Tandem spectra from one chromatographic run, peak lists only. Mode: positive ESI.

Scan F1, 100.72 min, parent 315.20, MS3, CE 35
strong (>30%): 123.079 133.107 135.085 162.903 175.061 185.281 189.005 215.224 225.304 226.910 235.730 269.351 297.134
medium (5-30%): 131.127 147.006 148.953 159.328 160.957 197.281 213.176 229.248 233.428

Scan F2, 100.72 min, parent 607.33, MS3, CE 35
strong (>30%): 495.292 551.314

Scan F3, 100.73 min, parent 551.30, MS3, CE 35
strong (>30%): 495.297

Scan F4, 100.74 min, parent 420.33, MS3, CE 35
strong (>30%): 266.299

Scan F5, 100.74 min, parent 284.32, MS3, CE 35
strong (>30%): 266.373
medium (5-30%): 240.400
weak (<5%): 96.989

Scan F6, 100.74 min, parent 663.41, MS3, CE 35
strong (>30%): 551.373 607.352

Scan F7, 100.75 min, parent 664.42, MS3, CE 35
strong (>30%): 552.407 608.356
medium (5-30%): 496.406 551.377 607.456

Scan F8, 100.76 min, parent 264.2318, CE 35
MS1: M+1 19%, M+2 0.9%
strong (>30%): 179.073
medium (5-30%): 78.937 85.938 91.023 93.042 96.996 104.979 106.930 108.940 111.947 118.959 133.055 161.122 236.280
weak (<5%): 120.988 123.015

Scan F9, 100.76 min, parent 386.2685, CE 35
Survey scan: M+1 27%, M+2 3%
strong (>30%): 313.224
medium (5-30%): 264.211 303.285 315.311 369.317
weak (<5%): 134.983 285.164

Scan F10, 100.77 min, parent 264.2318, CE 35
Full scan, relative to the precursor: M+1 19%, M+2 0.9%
strong (>30%): 179.051
medium (5-30%): 78.913 86.051 93.032 94.938 96.972 104.904 106.864 109.005 112.054 118.986 120.961 133.043 161.066 180.114 210.179 236.266
weak (<5%): 81.010 90.995 162.077

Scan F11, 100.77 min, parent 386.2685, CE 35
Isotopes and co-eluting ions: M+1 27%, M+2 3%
strong (>30%): 313.228 314.228
medium (5-30%): 135.071 264.241 285.289 295.253 303.231 315.218 316.341 369.306
weak (<5%): 225.184

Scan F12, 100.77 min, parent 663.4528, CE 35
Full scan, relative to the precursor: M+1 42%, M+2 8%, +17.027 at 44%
strong (>30%): 551.311 607.368
medium (5-30%): 495.381

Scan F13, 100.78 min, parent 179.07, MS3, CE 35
strong (>30%): 161.310
medium (5-30%): 73.082 93.077 95.076 97.035 106.864 119.103 122.959

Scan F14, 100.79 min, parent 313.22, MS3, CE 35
strong (>30%): 161.008 185.088 187.065 201.019 211.091 213.153 225.025 265.297 285.211 295.190
medium (5-30%): 135.010 144.955 157.072 162.939 173.068 174.976 183.199 189.145 199.084 237.311 239.222 283.304

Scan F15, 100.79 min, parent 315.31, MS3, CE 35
strong (>30%): 135.099 147.073 152.478 185.205 267.319 269.100 287.301
medium (5-30%): 133.082 156.740 175.055 177.249 199.531 203.435 204.992 213.289 235.985 245.289 251.246 255.353 258.926 265.267 297.521

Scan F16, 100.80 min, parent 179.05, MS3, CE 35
strong (>30%): 94.928 161.123
medium (5-30%): 55.149 79.035 104.936 107.028 109.108 119.126 121.038 133.311 136.841 151.124
weak (<5%): 93.117 97.051

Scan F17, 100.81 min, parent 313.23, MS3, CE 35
strong (>30%): 161.052 175.028 225.058 295.278
medium (5-30%): 163.962 172.936 182.979 185.101 187.153 189.058 197.167 198.969 200.986 202.950 210.862 213.123 223.053 227.162 229.156 255.195 265.123 285.074

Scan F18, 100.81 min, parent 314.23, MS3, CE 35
strong (>30%): 175.233 176.116 186.045 188.076 286.216 296.236
medium (5-30%): 161.310 162.117 168.806 172.927 174.265 183.147 187.072 197.204 200.124 201.108 212.120 214.082 225.191 226.207 228.193 240.055

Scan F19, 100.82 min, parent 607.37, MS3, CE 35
strong (>30%): 551.295
medium (5-30%): 495.289

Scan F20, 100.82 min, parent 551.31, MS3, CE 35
strong (>30%): 495.370

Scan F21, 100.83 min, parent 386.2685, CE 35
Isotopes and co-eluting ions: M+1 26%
strong (>30%): 313.203
medium (5-30%): 135.041 225.170 264.140 285.308 303.204 315.300 369.280
weak (<5%): 295.229

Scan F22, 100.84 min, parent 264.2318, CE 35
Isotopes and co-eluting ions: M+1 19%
strong (>30%): 179.029 180.117
medium (5-30%): 78.931 80.947 85.952 91.025 93.000 94.966 95.960 96.964 104.980 106.995 108.941 111.977 119.011 121.092 132.994 161.035 162.115 236.269
weak (<5%): 246.303

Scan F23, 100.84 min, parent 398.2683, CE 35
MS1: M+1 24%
strong (>30%): 283.162
medium (5-30%): 134.909 161.085 172.986 187.018 217.044 285.288 311.171
weak (<5%): 189.063 201.123

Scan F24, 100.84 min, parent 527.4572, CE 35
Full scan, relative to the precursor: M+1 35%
strong (>30%): 264.277 510.302
medium (5-30%): 509.317
weak (<5%): 327.212 496.514

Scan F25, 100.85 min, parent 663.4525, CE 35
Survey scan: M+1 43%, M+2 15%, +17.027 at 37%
strong (>30%): 551.418 607.351
medium (5-30%): 495.360

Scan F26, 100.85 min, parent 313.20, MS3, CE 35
strong (>30%): 161.064 175.131 185.154 186.990 199.027 213.128 225.118 285.256 295.302
medium (5-30%): 134.913 149.021 172.929 183.073 189.131 201.096 211.227 227.118 241.267 253.104 257.231 265.182 267.272

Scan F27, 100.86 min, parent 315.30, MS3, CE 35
strong (>30%): 135.112 148.924 175.064
medium (5-30%): 106.676 123.114 146.818 158.896 161.044 162.942 171.084 177.004 187.016 189.035 203.320 227.353 231.017 243.275 249.941 259.184 284.945 287.265 297.203

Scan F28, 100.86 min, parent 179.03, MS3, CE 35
strong (>30%): 94.964 106.900 161.035
medium (5-30%): 72.845 78.769 80.953 91.023 93.004 97.071 105.010 118.898 121.057 123.125 133.083
weak (<5%): 109.045 135.038

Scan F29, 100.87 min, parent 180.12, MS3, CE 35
strong (>30%): 94.766 95.944 138.138 162.169
medium (5-30%): 91.775 93.146 97.171 108.154 111.918 120.351 123.288 152.016

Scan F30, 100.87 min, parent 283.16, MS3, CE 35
strong (>30%): 134.942 187.149
medium (5-30%): 161.056 172.946 175.138 201.089 213.186 216.926 253.121
weak (<5%): 227.080

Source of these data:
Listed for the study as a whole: food metagenome, blank sample
Acquired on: LTQ-FT (Thermo Fisher Scientific)
This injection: food: Pork sausage Vienna; organism: food metagenome
Study: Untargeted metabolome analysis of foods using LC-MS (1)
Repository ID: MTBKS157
